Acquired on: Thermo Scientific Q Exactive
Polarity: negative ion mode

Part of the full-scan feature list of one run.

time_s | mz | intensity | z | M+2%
682 | 267.079 | 1.0e6 | - | -
682 | 100.031 | 8.7e5 | - | -
682 | 91.031 | 7.7e5 | - | -
682 | 112.986 | 5.8e5 | - | -
682 | 393.142 | 3.8e5 | - | -
682 | 565.230 | 1.3e6 | - | -
682 | 207.058 | 3.1e5 | - | -
683 | 179.056 | 1.1e6 | - | -
683 | 75.000 | 6.5e5 | - | -
683 | 373.126 | 2.7e5 | - | -
683 | 233.103 | 2.1e5 | - | -
683 | 193.035 | 7.8e5 | - | -
683 | 156.027 | 5.2e5 | - | -
683 | 185.156 | 1.3e6 | - | -
683 | 143.024 | 1.0e6 | - | -
683 | 91.031 | 7.4e5 | - | -
683 | 117.075 | 6.9e5 | - | -
683 | 126.905 | 4.0e5 | - | -
683 | 92.063 | 3.0e5 | - | -
683 | 158.939 | 3.0e5 | - | -
683 | 186.081 | 2.4e5 | - | -
684 | 148.044 | 2.8e5 | - | -
684 | 102.046 | 1.9e5 | - | -
684 | 117.033 | 1.9e5 | - | -
684 | 211.073 | 3.4e5 | - | -
684 | 243.091 | 2.2e5 | - | -
684 | 475.133 | 1.9e5 | - | -
684 | 564.230 | 5.0e5 | - | -
684 | 184.982 | 3.5e5 | - | -
685 | 117.075 | 7.2e5 | - | -
685 | 104.035 | 3.6e5 | - | -
685 | 145.030 | 2.5e5 | - | -
685 | 119.017 | 8.6e5 | - | -
685 | 91.031 | 7.9e5 | - | -
685 | 131.035 | 4.6e5 | - | -
685 | 73.020 | 4.4e5 | - | -
685 | 148.044 | 2.7e5 | - | -
685 | 392.150 | 2.1e5 | 1 | -
685 | 141.070 | 1.9e5 | - | -
686 | 99.009 | 4.7e5 | - | -
686 | 148.052 | 4.7e5 | - | -
686 | 126.905 | 4.3e5 | - | -
686 | 381.150 | 3.4e5 | - | -
686 | 223.057 | 3.1e5 | - | -
686 | 117.060 | 2.5e5 | - | -
686 | 174.038 | 2.2e5 | - | -
686 | 378.141 | 1.0e6 | - | -
686 | 377.147 | 4.4e5 | - | -
686 | 303.103 | 1.9e5 | - | -
686 | 183.061 | 1.9e5 | - | -
687 | 106.041 | 2.2e5 | - | -
687 | 184.996 | 1.1e6 | - | -
687 | 92.006 | 2.7e5 | - | -
687 | 247.946 | 2.6e5 | - | -
688 | 103.022 | 2.2e5 | - | -
688 | 185.174 | 4.3e5 | - | -
688 | 92.062 | 2.7e5 | - | -
688 | 91.031 | 7.2e5 | - | -
688 | 73.020 | 3.2e5 | - | -
689 | 75.009 | 8.4e5 | - | -
689 | 244.978 | 5.0e5 | - | -
689 | 92.007 | 2.5e5 | - | -
689 | 184.997 | 1.1e6 | - | -
689 | 101.024 | 5.9e5 | - | -
689 | 220.948 | 3.1e5 | - | -
690 | 248.194 | 2.2e5 | - | -
690 | 244.953 | 1.9e5 | - | -
690 | 184.995 | 9.9e5 | - | -
690 | 185.156 | 9.6e5 | - | -
690 | 119.017 | 8.5e5 | - | -
690 | 245.219 | 5.0e5 | - | -
690 | 212.093 | 4.5e5 | - | -
690 | 221.157 | 2.9e5 | - | -
690 | 92.062 | 2.3e5 | - | -
690 | 145.030 | 2.6e5 | - | -
691 | 91.031 | 5.9e5 | - | -
691 | 148.044 | 2.7e5 | - | -
691 | 248.197 | 2.5e5 | - | -
691 | 220.951 | 2.3e5 | - | -
692 | 275.114 | 4.3e5 | 1 | -
692 | 223.057 | 2.5e5 | - | -
692 | 114.056 | 1.8e5 | - | -
692 | 232.083 | 2.1e5 | - | -
693 | 126.905 | 4.0e5 | - | -
693 | 106.041 | 3.7e5 | - | -
693 | 184.979 | 3.0e5 | - | -
693 | 219.176 | 2.0e5 | - | -
693 | 129.019 | 4.1e5 | - | -
694 | 75.009 | 7.5e5 | - | -
694 | 244.972 | 2.2e5 | - | -
695 | 117.075 | 4.9e5 | - | -
695 | 126.905 | 4.2e5 | - | -
695 | 106.041 | 3.4e5 | - | -
695 | 288.109 | 1.9e5 | - | -
696 | 103.040 | 2.6e5 | - | -
696 | 304.061 | 7.7e5 | - | -
696 | 141.070 | 2.0e5 | - | -
697 | 285.002 | 5.8e5 | - | -
697 | 106.041 | 4.0e5 | - | -
698 | 116.973 | 3.6e5 | - | -
